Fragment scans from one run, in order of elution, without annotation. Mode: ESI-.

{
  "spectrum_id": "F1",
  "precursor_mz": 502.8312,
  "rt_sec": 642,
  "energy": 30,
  "peaks": [[61.9895, 8], [96.9610, 3], [116.9228, 10], [119.9477, 13], [121.9431, 18], [146.9657, 100], [265.1521, 11], [352.8590, 9], [399.8435, 13], [400.8439, 7], [402.8454, 10], [408.8528, 10], [418.8492, 10], [419.8529, 3], [422.8434, 10], [422.8639, 29], [423.8650, 3], [440.7872, 38], [440.8212, 7], [466.8025, 7], [466.8346, 88], [466.8698, 83], [466.9222, 11], [484.7987, 50], [484.8378, 37]]
}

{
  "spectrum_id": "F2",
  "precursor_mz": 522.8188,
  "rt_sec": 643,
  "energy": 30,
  "peaks": [[61.9884, 18], [116.9271, 18], [119.9465, 8], [121.9471, 30], [146.9633, 100], [318.8880, 59], [383.8584, 22], [403.8541, 66], [416.8289, 22], [423.8662, 45], [442.8769, 46], [446.8623, 58], [460.8386, 65], [486.8175, 49], [486.8441, 53], [486.8904, 50], [504.8062, 37], [504.8378, 12], [504.8646, 86]]
}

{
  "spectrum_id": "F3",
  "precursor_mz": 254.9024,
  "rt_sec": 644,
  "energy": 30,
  "peaks": [[41.9994, 23], [59.0145, 7], [61.9879, 86], [80.9144, 11], [116.9347, 15], [178.9866, 18], [192.9051, 9], [198.9575, 45], [218.8868, 74], [218.8972, 9], [236.8989, 100]]
}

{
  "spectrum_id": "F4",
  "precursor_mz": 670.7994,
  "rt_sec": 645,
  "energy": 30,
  "peaks": [[61.9906, 10], [146.9668, 50], [464.8828, 26], [466.8696, 64], [531.7844, 7], [549.8123, 35], [549.8481, 21], [551.8502, 21], [567.8296, 7], [608.7505, 15], [616.9106, 30], [634.7914, 100], [652.7324, 8], [652.7933, 77], [652.8597, 15]]
}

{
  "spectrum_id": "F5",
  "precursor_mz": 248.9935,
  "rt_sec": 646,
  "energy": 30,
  "peaks": [[248.9793, 100]]
}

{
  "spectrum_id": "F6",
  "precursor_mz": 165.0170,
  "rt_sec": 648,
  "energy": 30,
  "peaks": [[41.9990, 14], [59.0139, 13], [59.9703, 4], [61.9897, 27], [63.9940, 7], [65.9990, 7], [67.0022, 2], [74.9902, 41], [77.0414, 40], [80.0508, 4], [91.0243, 8], [92.0302, 11], [93.0345, 21], [111.9363, 3], [121.0290, 36], [132.9762, 6], [149.0097, 100]]
}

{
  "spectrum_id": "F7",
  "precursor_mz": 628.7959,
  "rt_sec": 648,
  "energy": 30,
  "peaks": [[61.9887, 6], [146.9630, 27], [166.2115, 21], [166.8526, 11], [167.8438, 21], [168.0723, 8], [169.0057, 27], [169.9346, 5], [169.9474, 16], [170.1771, 27], [422.8476, 17], [467.8799, 36], [504.7600, 55], [509.8722, 37], [525.8177, 28], [525.8322, 19], [543.8383, 57], [548.8223, 38], [552.8337, 48], [592.7980, 100], [592.8425, 20]]
}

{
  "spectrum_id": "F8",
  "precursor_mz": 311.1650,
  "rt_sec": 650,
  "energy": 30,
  "peaks": [[41.9993, 1], [45.9935, 1], [59.0140, 12], [61.9904, 13], [137.0149, 2], [140.0689, 2], [183.0103, 18], [183.0236, 2], [184.0182, 5], [188.9363, 3], [204.9107, 3], [225.0558, 4], [232.9302, 5], [274.0056, 1], [274.8454, 4], [274.8793, 28], [311.1690, 100]]
}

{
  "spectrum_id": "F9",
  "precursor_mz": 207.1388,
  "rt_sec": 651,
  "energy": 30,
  "peaks": [[41.9977, 11], [57.0000, 17], [59.0153, 35], [61.9893, 74], [66.0078, 14], [71.0125, 24], [82.9726, 31], [87.0486, 53], [93.0453, 22], [135.0442, 13], [136.0187, 20], [136.0368, 70], [136.0502, 100], [137.0082, 27], [165.0620, 7], [179.9970, 15]]
}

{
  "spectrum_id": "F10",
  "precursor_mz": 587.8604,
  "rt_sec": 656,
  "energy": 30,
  "peaks": [[61.9869, 5], [146.9670, 69], [265.1484, 49], [316.8914, 48], [437.8412, 63], [440.8658, 50], [466.8035, 13], [466.8317, 26], [466.8517, 65], [466.8715, 97], [466.8927, 39], [466.9112, 13], [484.8275, 26], [551.8267, 56], [569.8475, 100], [569.8968, 43]]
}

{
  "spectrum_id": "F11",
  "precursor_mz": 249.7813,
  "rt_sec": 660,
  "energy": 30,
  "peaks": [[61.9897, 100]]
}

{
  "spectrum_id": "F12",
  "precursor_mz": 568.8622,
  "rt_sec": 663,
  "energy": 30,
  "peaks": [[146.9678, 17], [400.8720, 9], [465.8480, 30], [465.8721, 100], [465.9176, 10]]
}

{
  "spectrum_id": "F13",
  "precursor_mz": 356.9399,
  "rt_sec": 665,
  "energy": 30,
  "peaks": [[59.0137, 22], [61.9885, 100], [116.9278, 2], [188.9389, 24], [232.9193, 2], [257.9244, 51], [294.8991, 11], [320.8385, 2], [338.9072, 2]]
}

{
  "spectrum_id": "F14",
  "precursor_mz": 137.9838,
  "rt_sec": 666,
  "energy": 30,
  "peaks": [[42.0000, 8], [45.9939, 32], [61.9895, 4], [65.9985, 4], [76.9685, 2], [77.9692, 3], [79.9590, 5], [92.0267, 13], [94.0379, 2], [95.9769, 2], [108.0211, 100], [109.0291, 3], [111.9399, 10]]
}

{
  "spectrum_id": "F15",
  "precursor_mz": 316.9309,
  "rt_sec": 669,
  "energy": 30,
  "peaks": [[61.9886, 69], [116.9284, 100], [142.9254, 5], [146.9662, 70], [176.8954, 10], [194.9038, 46], [254.8752, 2], [272.8821, 3], [280.8657, 2], [298.8837, 4]]
}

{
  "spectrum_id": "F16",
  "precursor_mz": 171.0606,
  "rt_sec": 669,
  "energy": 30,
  "peaks": [[41.0042, 13], [42.0036, 26], [79.9563, 73], [96.9583, 100]]
}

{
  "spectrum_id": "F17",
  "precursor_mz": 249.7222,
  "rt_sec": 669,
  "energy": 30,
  "peaks": [[249.9391, 3], [249.9559, 2], [249.9815, 100]]
}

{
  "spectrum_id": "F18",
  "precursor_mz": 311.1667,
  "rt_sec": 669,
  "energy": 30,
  "peaks": [[59.0155, 12], [183.0093, 15], [188.9403, 8], [274.8788, 21], [274.8993, 5], [311.1697, 100]]
}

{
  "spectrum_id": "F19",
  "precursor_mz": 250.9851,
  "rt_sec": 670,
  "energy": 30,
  "peaks": [[56.9947, 13], [57.0000, 2], [59.0178, 9], [59.9839, 2], [61.9889, 77], [79.9580, 4], [82.9752, 34], [94.0293, 12], [122.9697, 24], [137.0468, 28], [151.0771, 7], [162.9537, 11], [162.9632, 16], [180.9905, 8], [187.0389, 21], [188.0135, 6], [188.9351, 36], [188.9442, 6], [188.9617, 25], [250.9861, 100]]
}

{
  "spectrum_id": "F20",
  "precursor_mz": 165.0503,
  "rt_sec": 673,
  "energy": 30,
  "peaks": [[41.9990, 3], [59.0171, 3], [61.9890, 19], [65.0160, 3], [65.9997, 7], [74.9898, 39], [77.0384, 11], [80.0530, 3], [93.0331, 6], [108.0205, 4], [120.0243, 2], [121.0266, 9], [121.0611, 3], [122.0580, 2], [123.0548, 4], [132.9752, 6], [149.0091, 100]]
}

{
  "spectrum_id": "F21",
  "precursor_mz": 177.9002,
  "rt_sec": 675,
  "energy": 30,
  "peaks": [[59.0153, 25], [60.9939, 100], [61.9893, 13], [65.9985, 7], [66.0095, 9], [76.9691, 7], [93.0190, 5], [134.0230, 20], [150.0958, 14]]
}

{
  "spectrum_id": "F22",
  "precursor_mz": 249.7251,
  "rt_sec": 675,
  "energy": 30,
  "peaks": [[249.9825, 100]]
}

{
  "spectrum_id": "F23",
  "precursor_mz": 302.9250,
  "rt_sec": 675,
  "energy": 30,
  "peaks": [[43.0018, 8], [59.0135, 15], [61.9885, 100], [116.9296, 44], [119.0208, 5], [125.0213, 23], [125.0267, 9], [137.9411, 10], [140.9962, 23], [151.0479, 10], [152.0109, 13], [153.0221, 13], [158.0218, 11], [163.0490, 8], [165.0503, 11], [172.0550, 11], [179.1254, 3], [190.0294, 15], [196.9686, 40], [217.0428, 9], [222.8879, 16], [240.9555, 6], [248.9874, 3], [259.9409, 14]]
}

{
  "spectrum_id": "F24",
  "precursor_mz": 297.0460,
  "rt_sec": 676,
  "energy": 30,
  "peaks": [[59.0135, 8], [59.0189, 15], [61.9860, 24], [61.9921, 8], [149.0065, 18], [183.0128, 40], [194.9081, 42], [199.0163, 14], [264.9765, 32], [264.9932, 24], [297.0434, 100]]
}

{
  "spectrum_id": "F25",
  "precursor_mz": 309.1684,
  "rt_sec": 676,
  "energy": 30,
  "peaks": [[59.0148, 89], [61.9909, 15], [96.9600, 100], [123.0828, 42]]
}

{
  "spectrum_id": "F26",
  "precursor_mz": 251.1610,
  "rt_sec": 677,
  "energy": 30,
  "peaks": [[56.9964, 19], [57.0014, 8], [59.9889, 16], [60.0001, 12], [61.9902, 100], [65.9999, 11], [79.9590, 44], [82.9760, 65], [96.9585, 28], [122.9613, 11], [122.9683, 17], [133.0449, 17], [162.9601, 38], [166.0161, 13], [167.0356, 26], [188.9419, 58], [219.1232, 15], [223.0448, 7], [223.2775, 22], [224.0383, 30], [224.2799, 15], [225.0265, 15], [225.1434, 23], [225.2740, 23], [225.9537, 15], [227.0784, 23], [227.2338, 15], [235.1141, 38]]
}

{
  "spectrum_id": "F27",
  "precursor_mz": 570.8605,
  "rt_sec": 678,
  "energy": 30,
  "peaks": [[61.9941, 16], [146.9644, 5], [467.8721, 100], [552.8396, 21]]
}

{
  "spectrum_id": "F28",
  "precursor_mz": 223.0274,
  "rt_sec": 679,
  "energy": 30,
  "peaks": [[43.0025, 18], [59.0123, 43], [59.0204, 32], [59.9664, 33], [61.9878, 22], [61.9941, 22], [65.9977, 34], [74.9877, 61], [96.9611, 83], [98.9532, 42], [145.0291, 100], [166.0665, 36], [193.0840, 59], [206.9910, 61], [223.0300, 61]]
}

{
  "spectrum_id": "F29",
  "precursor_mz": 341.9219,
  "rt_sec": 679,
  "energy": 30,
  "peaks": [[61.9888, 100]]
}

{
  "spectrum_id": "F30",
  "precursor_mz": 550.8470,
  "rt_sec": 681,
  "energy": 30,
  "peaks": [[61.9880, 11], [116.9278, 6], [127.9798, 6], [146.9650, 53], [194.8987, 15], [301.8818, 9], [362.8860, 31], [380.8123, 21], [403.8643, 100], [429.9356, 6], [447.8788, 83], [465.8741, 46], [514.8642, 30], [532.8126, 12], [532.8288, 19], [532.9438, 12]]
}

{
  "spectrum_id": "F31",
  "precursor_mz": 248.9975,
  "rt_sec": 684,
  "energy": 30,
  "peaks": [[248.9796, 100]]
}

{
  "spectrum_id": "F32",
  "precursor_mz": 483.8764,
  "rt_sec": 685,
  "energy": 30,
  "peaks": [[61.9897, 3], [116.9286, 6], [146.9588, 9], [194.8998, 3], [304.8119, 13], [305.8055, 6], [318.8885, 16], [352.8600, 17], [380.8272, 27], [380.8404, 7], [421.7870, 18], [447.8669, 19], [465.8718, 100], [465.9033, 8]]
}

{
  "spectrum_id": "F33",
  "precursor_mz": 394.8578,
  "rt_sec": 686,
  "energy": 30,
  "peaks": [[59.0131, 57], [60.9955, 9], [61.9919, 27], [116.9286, 100], [142.9212, 9], [194.9126, 11], [248.9725, 12], [294.8965, 30], [298.8845, 7], [358.8387, 7], [358.8586, 29]]
}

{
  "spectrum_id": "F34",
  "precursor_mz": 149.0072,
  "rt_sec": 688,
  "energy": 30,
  "peaks": [[61.9885, 99], [63.9939, 100], [66.0100, 11], [74.9924, 49], [77.0396, 25], [92.0284, 54], [106.0452, 29], [121.0277, 47]]
}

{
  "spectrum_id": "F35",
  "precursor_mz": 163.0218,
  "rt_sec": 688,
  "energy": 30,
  "peaks": [[61.9888, 100], [91.0175, 2], [119.0191, 3], [145.8869, 5]]
}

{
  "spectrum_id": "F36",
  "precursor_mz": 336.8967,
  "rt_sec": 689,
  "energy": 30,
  "peaks": [[59.0142, 29], [61.9909, 27], [256.9763, 31], [274.8806, 54], [318.8883, 100]]
}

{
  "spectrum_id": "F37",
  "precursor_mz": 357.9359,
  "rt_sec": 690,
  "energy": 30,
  "peaks": [[61.9890, 100], [258.9214, 43]]
}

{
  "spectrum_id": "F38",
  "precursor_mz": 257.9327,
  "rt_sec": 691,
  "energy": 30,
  "peaks": [[42.0001, 39], [61.9889, 100], [99.9216, 44], [116.9279, 48], [117.9277, 10], [154.9469, 71], [159.0295, 56], [189.0477, 36], [196.8974, 37], [221.8684, 39], [239.9218, 86], [239.9492, 41], [257.9298, 98]]
}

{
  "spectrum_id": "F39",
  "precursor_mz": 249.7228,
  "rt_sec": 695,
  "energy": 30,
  "peaks": [[249.9790, 100]]
}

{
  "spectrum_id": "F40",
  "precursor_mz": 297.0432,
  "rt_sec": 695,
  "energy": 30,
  "peaks": [[59.0135, 26], [61.9887, 13], [66.0009, 7], [116.9303, 9], [149.0118, 10], [264.9873, 42], [281.0100, 100]]
}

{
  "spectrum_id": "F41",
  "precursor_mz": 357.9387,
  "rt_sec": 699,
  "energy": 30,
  "peaks": [[61.9888, 100], [258.9224, 45]]
}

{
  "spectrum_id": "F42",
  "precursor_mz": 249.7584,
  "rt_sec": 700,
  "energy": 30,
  "peaks": [[61.9883, 100], [114.9373, 59], [121.0393, 49]]
}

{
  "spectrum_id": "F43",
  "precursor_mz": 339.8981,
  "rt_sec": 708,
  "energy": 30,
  "peaks": [[59.0145, 4], [61.9889, 100], [225.2371, 2], [236.8947, 3], [238.8426, 3], [248.9796, 54], [254.9041, 2], [258.9258, 2], [259.9452, 4]]
}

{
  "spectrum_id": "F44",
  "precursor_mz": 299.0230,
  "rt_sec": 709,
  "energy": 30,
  "peaks": [[59.0137, 57], [61.9891, 80], [111.0177, 25], [142.9272, 45], [146.9684, 48], [157.0196, 40], [214.9103, 12], [214.9206, 23], [223.0206, 16], [223.0315, 68], [236.8549, 24], [238.9913, 49], [248.9707, 25], [266.9899, 39], [269.1086, 52], [280.9059, 100], [282.9883, 40], [283.0178, 80]]
}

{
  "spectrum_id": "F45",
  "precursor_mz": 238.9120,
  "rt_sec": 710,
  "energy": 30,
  "peaks": [[74.9909, 8], [91.0233, 4], [116.9281, 18], [138.9144, 3], [142.9281, 9], [143.1053, 3], [149.0093, 6], [158.9207, 3], [176.8922, 10], [176.9000, 9], [194.9065, 7], [206.9939, 2], [207.0386, 5], [223.0264, 100], [223.0774, 3]]
}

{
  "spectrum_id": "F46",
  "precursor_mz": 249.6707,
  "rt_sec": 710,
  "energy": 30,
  "peaks": [[249.9780, 100]]
}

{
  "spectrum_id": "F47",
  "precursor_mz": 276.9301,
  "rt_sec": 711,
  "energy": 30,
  "peaks": [[43.0007, 10], [76.9738, 2], [176.9395, 7], [204.1557, 7], [214.9081, 11], [240.9115, 64], [258.8732, 4], [258.9205, 100]]
}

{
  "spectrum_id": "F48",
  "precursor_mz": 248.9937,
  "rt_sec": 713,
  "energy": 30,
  "peaks": [[248.9790, 100]]
}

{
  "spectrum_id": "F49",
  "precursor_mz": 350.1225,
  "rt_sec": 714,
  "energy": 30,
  "peaks": [[61.9885, 5], [96.9612, 7], [265.1462, 100], [266.1537, 2]]
}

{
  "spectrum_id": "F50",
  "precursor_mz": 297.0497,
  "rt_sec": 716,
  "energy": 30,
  "peaks": [[41.9995, 13], [59.0140, 36], [61.9901, 37], [66.0083, 7], [111.0473, 4], [119.0153, 27], [149.0076, 69], [173.0716, 5], [183.0112, 100], [184.0142, 22], [185.0560, 6], [213.1786, 30], [234.9529, 32], [260.9453, 20], [264.9730, 13], [264.9848, 70], [278.8185, 35], [278.9386, 28], [281.0148, 69]]
}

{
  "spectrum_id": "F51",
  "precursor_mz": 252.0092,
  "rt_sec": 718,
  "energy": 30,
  "peaks": [[59.0117, 7], [61.9889, 100], [138.0294, 37], [171.0589, 33], [219.1682, 56]]
}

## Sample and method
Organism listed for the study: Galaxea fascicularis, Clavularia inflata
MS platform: ABI Sciex 6600 TripleTOF
Time: 72 h
Material: whole coral holobiont
Treatment: control (27 °C)
Method: HILIC, negative mode
Run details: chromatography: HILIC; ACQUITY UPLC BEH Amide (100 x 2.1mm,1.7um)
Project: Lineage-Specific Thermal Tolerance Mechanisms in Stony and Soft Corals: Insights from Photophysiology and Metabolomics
